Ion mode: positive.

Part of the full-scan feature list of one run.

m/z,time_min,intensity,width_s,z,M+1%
102.096,1.26,1.3e1,7,-,-
247.054,1.27,2.2e1,4,-,-
138.058,1.27,9.1e0,5,-,-
460.208,1.28,5.1e1,4,-,-
113.966,1.28,1.9e1,2,-,-
157.018,1.29,2.1e1,6,-,-
128.959,1.29,2.1e1,9,-,-
109.030,1.29,9.1e0,5,-,-
136.064,1.30,5.5e1,4,-,-
350.078,1.30,3.8e1,3,-,-
115.042,1.30,2.1e1,12,-,-
101.025,1.30,1.6e1,6,-,-
161.096,1.31,5.6e1,4,-,-
259.973,1.31,1.2e1,7,-,-
382.085,1.33,2.0e1,6,-,-
186.011,1.33,1.5e1,5,-,-
158.967,1.34,2.9e1,6,-,-
148.062,1.34,2.4e1,7,-,-
102.096,1.34,1.5e1,4,-,-
117.947,1.34,9.2e0,4,-,-
141.016,1.35,1.6e1,4,-,-
306.001,1.35,9.1e0,6,-,-
277.036,1.37,3.3e1,5,-,-
186.967,1.37,1.1e1,7,-,-
104.112,1.38,2.8e1,4,-,-
287.982,1.38,8.1e0,4,-,-
113.025,1.39,2.5e1,7,-,-
157.017,1.39,2.0e1,4,-,-
433.990,1.40,1.6e1,8,-,-
127.042,1.40,1.7e1,6,-,-
492.192,1.41,1.0e1,4,-,-
102.058,1.41,1.0e1,5,-,-
104.058,1.43,4.7e1,5,-,-
348.076,1.44,5.1e1,5,-,-
277.040,1.45,2.4e1,7,-,-
104.109,1.46,1.8e1,10,-,-
231.103,1.46,1.3e1,4,-,-
134.046,1.46,8.1e0,4,-,-
244.999,1.47,2.3e1,3,-,-
364.066,1.47,2.0e1,5,-,-
664.120,1.47,1.9e1,3,-,-
588.076,1.47,1.8e1,4,-,-
148.063,1.48,2.1e1,7,-,-
123.011,1.48,2.0e1,3,-,-
538.129,1.48,1.3e1,3,-,-
157.020,1.49,5.6e1,3,-,-
175.029,1.49,3.5e1,4,-,-
187.115,1.49,3.2e1,4,-,-
140.004,1.49,1.6e1,4,-,-
381.082,1.51,3.8e1,5,-,-
147.030,1.51,3.0e1,4,-,-
215.019,1.51,2.7e1,4,-,-
392.974,1.51,1.1e1,4,-,-
175.116,1.51,1.5e1,4,-,-
332.145,1.52,1.7e1,5,-,-
188.098,1.53,1.9e1,4,-,-
189.044,1.53,1.8e1,6,-,-
277.034,1.54,1.4e1,4,-,-
113.968,1.55,2.8e1,11,-,-
186.963,1.55,1.3e1,7,-,-
158.968,1.56,3.6e1,5,-,-
170.088,1.58,2.8e1,5,-,-
514.142,1.58,1.9e1,9,-,-
143.963,1.58,1.1e1,3,-,-
385.083,1.59,1.2e1,10,-,-
112.966,1.60,8.1e0,6,-,-
313.581,1.61,9.1e0,6,-,-
128.959,1.62,2.4e1,5,-,-
102.094,1.62,2.3e1,18,-,-
275.998,1.62,1.4e1,6,-,-
206.019,1.63,9.1e0,7,-,-
128.955,1.64,2.2e1,5,-,-
121.070,1.65,2.0e1,7,-,-
124.050,1.66,3.3e1,6,-,-
166.063,1.67,3.3e1,6,-,-
524.199,1.67,2.0e1,6,-,-
515.142,1.68,9.1e0,6,-,-
111.030,1.68,8.5e0,3,-,-
308.109,1.69,1.2e1,4,-,-
127.039,1.69,1.1e1,7,-,-
145.933,1.71,1.3e1,7,-,-
114.968,1.71,1.2e1,5,-,-
207.051,1.71,8.1e0,4,-,-
643.187,1.72,5.3e1,3,-,-
135.949,1.73,1.2e1,2,-,-
128.952,1.73,2.7e1,4,-,-
645.189,1.73,1.2e1,5,-,-
322.597,1.74,4.7e1,12,-,-
538.140,1.74,2.0e1,5,-,-
118.949,1.74,1.1e1,4,-,-
117.937,1.75,1.8e1,6,-,-
172.068,1.76,1.8e1,5,-,-
143.963,1.76,1.8e1,5,-,-
278.574,1.77,1.1e1,5,-,-
142.968,1.78,1.1e1,3,-,-
128.954,1.78,2.9e1,17,-,-
117.940,1.78,1.8e1,6,-,-
644.186,1.78,1.1e1,4,-,-
290.585,1.80,1.0e1,4,-,-
135.946,1.80,8.1e0,4,-,-
330.067,1.81,5.9e1,4,-,-
130.974,1.81,2.6e1,5,-,-
538.129,1.82,1.8e1,4,-,-
186.957,1.83,1.3e1,5,-,-
229.161,1.86,4.6e1,8,-,-
231.039,1.86,8.1e0,5,-,-
275.574,1.88,4.8e1,4,-,-
308.586,1.88,3.5e1,2,-,-
217.958,1.88,2.5e1,5,-,-
616.172,1.88,2.5e1,3,-,-
643.181,1.88,1.5e1,4,-,-
189.006,1.88,8.5e0,4,-,-
624.197,1.88,8.1e0,2,-,-
299.074,1.89,1.8e1,5,-,-
242.566,1.89,1.2e1,5,-,-
189.960,1.89,4.4e1,3,-,-
152.059,1.89,4.1e1,3,-,-
215.983,1.89,8.7e0,4,-,-
291.110,1.89,8.1e0,4,-,-
322.086,1.91,2.6e1,5,-,-
279.104,1.91,1.2e1,3,-,-
322.593,1.91,1.2e1,3,-,-
169.019,1.92,3.0e1,4,-,-
133.109,1.96,3.7e1,2,-,-
260.167,1.97,3.7e1,3,-,-
155.005,2.00,1.5e1,5,-,-
139.967,2.00,9.1e0,2,-,-
115.963,2.01,8.1e0,8,-,-
258.156,2.03,1.7e1,4,-,-
116.075,2.04,2.2e1,4,-,-
137.050,2.06,1.6e1,3,-,-
241.160,2.07,1.7e1,4,-,-
322.093,2.10,1.4e1,4,-,-
117.937,2.10,1.3e1,4,-,-
112.020,2.11,9.1e0,4,-,-
128.956,2.11,2.9e1,11,-,-
158.008,2.12,1.7e1,4,-,-
139.968,2.12,9.1e0,2,-,-
102.090,2.16,2.4e1,7,-,-
203.147,2.17,1.7e1,3,-,-
132.108,2.17,1.5e1,2,-,-
155.009,2.18,1.3e1,6,-,-
568.165,2.22,1.9e1,3,-,-
335.138,2.27,3.3e1,2,-,-
151.100,2.27,1.6e1,5,-,-
203.141,2.27,3.6e1,3,-,-
128.954,2.27,3.2e1,3,-,-
186.961,2.30,2.2e1,10,-,-
141.056,2.30,1.0e1,4,-,-
186.964,2.34,1.7e1,5,-,-
215.146,2.38,1.3e1,3,-,-
130.971,2.39,5.1e1,37,-,-
271.085,2.39,1.4e1,5,-,-
179.054,2.39,1.0e1,6,-,-
117.943,2.39,9.8e0,6,-,-
145.933,2.40,1.4e1,3,-,-
162.026,2.40,8.1e0,6,-,-
128.955,2.41,4.4e1,9,-,-
114.973,2.41,2.0e1,10,-,-
159.968,2.42,1.2e1,3,-,-
113.968,2.44,6.0e1,25,-,-
375.186,2.44,9.1e0,3,-,-
102.092,2.48,1.6e1,4,-,-
155.002,2.49,1.2e1,6,-,-
391.101,2.49,8.1e0,2,-,-
116.076,2.49,1.1e1,3,-,-
111.023,2.50,2.4e1,7,-,-
307.091,2.52,9.1e0,3,-,-
128.953,2.53,2.9e1,2,-,-
103.056,2.55,3.0e1,3,-,-
131.052,2.55,5.5e1,3,-,-
112.016,2.55,9.0e0,4,-,-
107.054,2.56,1.4e1,4,-,-
565.170,2.57,2.6e1,3,-,-
338.103,2.57,1.6e1,4,-,-
137.063,2.59,3.3e1,3,-,-
111.986,2.59,1.4e1,5,-,-
112.961,2.59,1.3e1,5,-,-
110.021,2.59,8.1e0,8,-,-
434.166,2.60,2.7e1,5,-,-
179.074,2.60,2.4e1,3,-,-
117.939,2.60,8.9e0,5,-,-
102.014,2.60,8.1e0,7,-,-
452.175,2.61,1.3e1,4,-,-
368.106,2.62,4.4e1,3,-,-
111.023,2.62,2.4e1,4,-,-
142.966,2.62,9.1e0,5,-,-
169.055,2.64,1.2e1,4,-,-
143.962,2.65,9.2e0,7,-,-
203.142,2.66,4.1e1,3,-,-
308.095,2.72,5.5e1,4,-,-
201.126,2.73,8.1e0,4,-,-
142.964,2.74,8.1e0,2,-,-
130.968,2.76,3.9e1,19,-,-
102.095,2.76,2.0e1,21,-,-
171.036,2.76,1.7e1,5,-,-
111.022,2.77,2.0e1,6,-,-
404.157,2.78,6.4e1,7,-,-
112.963,2.78,1.5e1,6,-,-
143.122,2.78,1.4e1,3,-,-
